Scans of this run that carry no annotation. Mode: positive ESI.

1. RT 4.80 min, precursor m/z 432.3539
84.081:12 112.075:41 113.077:4 145.101:4 161.135:4 255.208:5 273.218:5 414.335:100 415.337:37 416.349:6

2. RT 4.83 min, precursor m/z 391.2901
105.069:27 107.084:22 119.084:20 133.100:29 145.099:24 147.116:24 159.117:23 213.161:23 355.260:100 356.266:20

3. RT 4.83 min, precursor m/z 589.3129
299.139:21 346.192:6 348.205:15 392.196:8 406.212:15 421.235:18 464.218:100 465.224:71 466.232:86 467.237:21

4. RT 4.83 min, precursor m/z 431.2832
112.075:40 121.101:9 135.114:12 145.099:10 161.127:9 411.219:16 414.335:100 415.340:39 429.222:12 429.262:10

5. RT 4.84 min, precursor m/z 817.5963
337.248:3 338.251:3 355.262:100 356.269:32 357.270:7 371.257:3 373.273:83 374.277:15 375.296:3 391.284:7

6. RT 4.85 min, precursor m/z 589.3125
299.138:24 346.191:10 348.206:22 392.197:15 406.211:20 421.236:20 464.216:100 465.224:79 466.231:92 467.235:22

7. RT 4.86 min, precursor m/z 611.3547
126.092:5 164.068:5 180.100:100 181.104:14 303.170:15 304.175:13 306.150:6 404.187:4 484.225:4 488.214:10

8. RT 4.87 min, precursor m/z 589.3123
299.138:21 348.205:23 392.196:13 406.211:14 421.236:19 447.217:9 464.217:100 465.223:79 466.231:76 467.237:22

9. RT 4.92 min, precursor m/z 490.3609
161.130:25 255.208:17 273.220:54 274.222:12 383.294:31 384.295:12 412.320:33 430.332:100 431.334:26 472.340:17

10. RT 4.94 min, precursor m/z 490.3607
70.065:13 161.131:34 255.210:30 273.220:53 383.292:34 412.319:44 413.327:14 430.332:100 431.337:35 472.344:28

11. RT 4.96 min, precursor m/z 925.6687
86.098:9 116.070:100 136.076:5 201.118:4 229.155:17 237.121:22 892.931:4 897.401:6 920.920:5 923.435:4

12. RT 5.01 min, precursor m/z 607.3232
124.074:9 148.074:44 166.085:100 168.100:26 180.100:40 273.160:17 275.175:9 291.169:22 293.187:22 303.170:17

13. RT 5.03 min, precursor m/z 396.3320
81.068:80 97.064:96 131.000:94 157.098:100 166.154:90 173.130:80 175.067:80 186.918:74

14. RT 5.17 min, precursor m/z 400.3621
84.080:1 84.958:1 94.071:1 98.096:8 99.101:1 133.965:1 398.341:65 400.356:100

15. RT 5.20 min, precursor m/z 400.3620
81.070:3 98.100:4 232.938:2 398.343:40 400.357:100

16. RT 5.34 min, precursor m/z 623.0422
351.959:10 393.970:16 413.974:10 415.975:11 455.990:15 475.995:22 477.989:37 540.005:100 541.007:12 558.015:34

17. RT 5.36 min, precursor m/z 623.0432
393.970:14 413.975:12 415.970:12 455.987:13 475.992:18 477.989:35 478.987:7 540.005:100 541.009:11 558.016:32

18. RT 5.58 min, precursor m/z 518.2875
395.230:20 413.234:55 414.239:21 431.246:68 432.246:12 433.252:8 449.256:100 450.261:18 467.266:8 485.275:6

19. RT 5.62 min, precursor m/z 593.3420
124.075:15 180.102:100 181.104:17 303.170:57 304.172:9 343.162:18 344.168:11 345.176:5 468.245:16 469.252:9

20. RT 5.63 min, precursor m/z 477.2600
395.224:51 396.229:14 413.240:67 414.240:20 431.246:100 432.250:38 449.258:61 450.257:15 467.264:53 468.273:14

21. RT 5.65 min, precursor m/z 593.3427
124.075:8 180.100:100 181.103:11 303.169:69 304.173:18 305.178:3 343.162:10 344.173:8 468.249:10 469.254:3

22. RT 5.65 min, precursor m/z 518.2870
395.225:21 396.223:7 413.236:42 414.241:11 431.246:71 432.249:25 449.255:72 450.259:15 467.266:100 468.271:18

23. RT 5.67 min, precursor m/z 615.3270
202.083:20 203.085:5 297.127:5 313.151:100 314.151:13 315.167:22 325.150:50 326.155:13 327.156:9 490.230:10

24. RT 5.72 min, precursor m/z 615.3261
202.081:41 281.156:7 313.151:100 314.153:23 315.163:22 325.149:52 326.155:13 327.161:7 490.229:10 491.234:7

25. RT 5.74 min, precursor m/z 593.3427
124.074:6 180.101:100 181.104:12 303.169:50 304.173:9 343.163:6 344.172:6 345.176:2 468.247:6 469.252:2

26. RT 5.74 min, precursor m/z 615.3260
202.084:50 313.151:100 314.157:28 315.163:28 325.151:49 326.151:15 446.243:6 490.227:7 508.207:6 615.320:25

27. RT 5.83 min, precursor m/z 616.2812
172.943:33 395.224:96 413.234:100 414.237:48 431.247:37 475.988:29 477.990:65 493.196:51 511.206:65 540.004:88

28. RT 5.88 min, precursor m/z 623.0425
331.953:6 393.971:13 413.978:8 415.974:9 455.986:16 475.992:16 477.988:33 540.008:100 541.011:13 558.015:22

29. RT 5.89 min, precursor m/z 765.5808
337.245:7 339.265:6 355.263:54 356.269:20 357.277:100 358.278:35 373.274:45 374.276:15 375.287:6 391.281:9

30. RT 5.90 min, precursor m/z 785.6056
339.267:14 340.273:3 355.261:9 357.278:100 358.280:27 359.287:3 373.272:9 375.289:13 376.293:4 391.282:4

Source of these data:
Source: Homo sapiens
Acquired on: maXis
Material: feces
Clinical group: Crohn's disease
Dataset: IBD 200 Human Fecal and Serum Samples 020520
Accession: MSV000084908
